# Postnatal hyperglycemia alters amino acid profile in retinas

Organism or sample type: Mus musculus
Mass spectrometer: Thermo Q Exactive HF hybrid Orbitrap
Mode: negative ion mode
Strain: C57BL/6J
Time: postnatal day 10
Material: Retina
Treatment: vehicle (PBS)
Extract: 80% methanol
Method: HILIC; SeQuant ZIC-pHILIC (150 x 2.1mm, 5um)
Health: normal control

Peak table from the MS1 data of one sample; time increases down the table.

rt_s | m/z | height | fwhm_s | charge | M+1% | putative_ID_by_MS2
222 | 165.9779 | 2.6e6 | 13 | 1 | 7 |
229 | 89.0232 | 4.2e5 | 33 | 1 | 3 |
244 | 114.9351 | 3.8e5 | 22 | - | - |
244 | 116.9333 | 1.6e5 | 23 | - | - |
245 | 134.0460 | 4.4e5 | 32 | 1 | 4 |
245 | 105.9348 | 2.1e5 | 23 | - | - |
248 | 82.0399 | 3.2e5 | 87 | - | - |
250 | 101.0596 | 1.5e5 | 90 | - | - |
252 | 121.0283 | 2.8e5 | 11 | - | - |
257 | 83.0239 | 6.6e5 | 100 | - | - |
257 | 133.0508 | 2.9e5 | 87 | - | - |
259 | 121.0284 | 3.2e5 | 13 | - | - |
260 | 190.0534 | 2.2e5 | 44 | - | - |
267 | 121.0395 | 1.9e6 | 20 | 1 | 6 |
268 | 125.0344 | 5.3e5 | 27 | 1 | 5 |
268 | 241.0825 | 3.5e5 | 25 | 1 | 10 |
275 | 109.0395 | 7.2e5 | 87 | 1 | 4 |
275 | 91.0289 | 3.9e5 | 87 | - | - |
275 | 131.0351 | 3.6e5 | 42 | - | - |
275 | 92.0242 | 3.2e5 | 87 | - | - |
275 | 123.0552 | 1.7e5 | 87 | 1 | 6 |
275 | 105.0447 | 1.6e5 | 86 | - | - |
276 | 117.0545 | 1.9e5 | 34 | 1 | 5 |
285 | 151.0502 | 3.6e5 | 18 | - | - |
289 | 146.0270 | 2.9e5 | 30 | - | - |
290 | 166.0533 | 5.2e5 | 405 | - | - |
301 | 172.9569 | 2.8e5 | 134 | - | - |
307 | 87.0440 | 1.6e5 | 56 | - | - |
309 | 145.0508 | 3.1e5 | 10 | - | - |
311 | 133.9905 | 7.5e5 | 17 | 1 | 3 |
315 | 227.0668 | 5.9e5 | 20 | 1 | 10 |
315 | 177.0218 | 2.4e5 | 21 | 1 | 6 |
324 | 394.0924 | 3.1e5 | 13 | 1 | 12 |
331 | 166.0168 | 4.5e6 | 22 | 1 | 4 |
332 | 131.0352 | 1.8e5 | 10 | - | - |
334 | 111.0188 | 1.0e6 | 34 | 1 | 4 |
337 | 433.1145 | 5.9e5 | 13 | 1 | 15 |
341 | 134.0177 | 1.6e5 | 5 | - | - |
342 | 328.0637 | 2.2e5 | 32 | - | - |
345 | 103.0389 | 7.6e5 | 20 | 1 | 3 |
345 | 145.0508 | 5.5e5 | 20 | 1 | 7 |
345 | 131.0352 | 4.0e5 | 11 | 1 | 6 |
345 | 157.0509 | 2.0e5 | 20 | 1 | 8 |
345 | 122.0348 | 2.0e5 | 20 | - | - |
345 | 171.0666 | 1.8e5 | 20 | - | - |
345 | 159.0665 | 1.8e5 | 20 | 1 | 10 |
345 | 130.0399 | 1.8e5 | 20 | 1 | 6 |
345 | 147.0665 | 1.8e5 | 20 | 1 | 7 |
348 | 302.0658 | 2.3e5 | 20 | 1 | 12 |
348 | 134.0737 | 2.0e5 | 21 | - | - |
348 | 134.0173 | 2.0e5 | 10 | 1 | 5 |
349 | 135.0431 | 4.0e5 | 22 | - | - |
349 | 134.0181 | 2.0e5 | 16 | - | - |
351 | 134.0459 | 2.3e7 | 22 | 1 | 5 |
351 | 533.1863 | 1.6e6 | 18 | 1 | 19 | C20H25N10O8-
351 | 541.1721 | 2.0e5 | 17 | 1 | 23 |
352 | 266.0890 | 4.5e6 | 22 | 1 | 11 |
352 | 288.0711 | 4.6e5 | 27 | 1 | 10 |
352 | 329.0848 | 4.5e5 | 26 | 1 | 12 |
352 | 350.0716 | 4.3e5 | 29 | - | - |
352 | 189.0330 | 2.9e5 | 20 | - | - |
352 | 456.1306 | 1.8e5 | 15 | - | - |
352 | 555.1683 | 1.7e5 | 21 | 1 | 22 |
353 | 87.0076 | 2.9e5 | 17 | - | - |
355 | 131.0352 | 2.0e5 | 6 | - | - |
356 | 399.1090 | 1.7e5 | 21 | - | - |
356 | 136.0183 | 1.5e5 | 18 | - | - |
357 | 132.0113 | 8.7e5 | 18 | 1 | 4 |
358 | 485.2002 | 7.2e5 | 15 | 1 | 19 |
362 | 110.9746 | 1.9e5 | 14 | - | - |
363 | 218.1026 | 5.6e6 | 23 | 1 | 9 |
368 | 437.2138 | 1.8e5 | 15 | - | - |
370 | 124.0062 | 5.1e5 | 17 | 1 | 2 |
370 | 73.0283 | 4.3e5 | 19 | - | - |
370 | 240.0848 | 2.2e5 | 17 | 1 | 11 |
372 | 129.0182 | 1.6e5 | 22 | - | - |
384 | 82.9529 | 2.5e6 | 14 | - | - |
384 | 166.0168 | 2.1e6 | 24 | - | - |
384 | 84.9500 | 8.9e5 | 14 | - | - |
384 | 130.0498 | 3.5e5 | 21 | 1 | 4 |
384 | 131.0351 | 1.6e5 | 26 | - | - |
387 | 181.0497 | 1.4e6 | 19 | 1 | 9 |
387 | 112.0504 | 3.2e5 | 20 | 1 | 4 |
390 | 327.0234 | 1.5e6 | 13 | 1 | 9 |
393 | 410.0873 | 4.4e5 | 12 | 1 | 13 |
394 | 425.1201 | 1.7e5 | 12 | 1 | 21 |
396 | 196.0277 | 1.2e6 | 15 | 1 | 5 |
396 | 440.0979 | 2.3e5 | 12 | 1 | 14 |
396 | 271.0392 | 1.7e5 | 16 | 1 | 14 |
396 | 305.0365 | 1.5e5 | 18 | 1 | 9 |
398 | 265.0439 | 3.5e5 | 19 | 1 | 10 |
399 | 178.0170 | 4.7e5 | 15 | 1 | 5 |
401 | 111.0187 | 6.6e6 | 19 | 1 | 4 |
401 | 243.0618 | 4.0e6 | 19 | 1 | 9 |
401 | 487.1318 | 4.8e5 | 15 | 1 | 18 |
402 | 103.0388 | 3.6e6 | 18 | 1 | 4 |
402 | 279.0386 | 3.8e5 | 18 | 1 | 9 |
405 | 306.0576 | 8.6e5 | 20 | 1 | 9 |
408 | 408.1410 | 1.2e6 | 14 | 1 | 18 |
408 | 404.1309 | 1.8e5 | 15 | 1 | 17 |
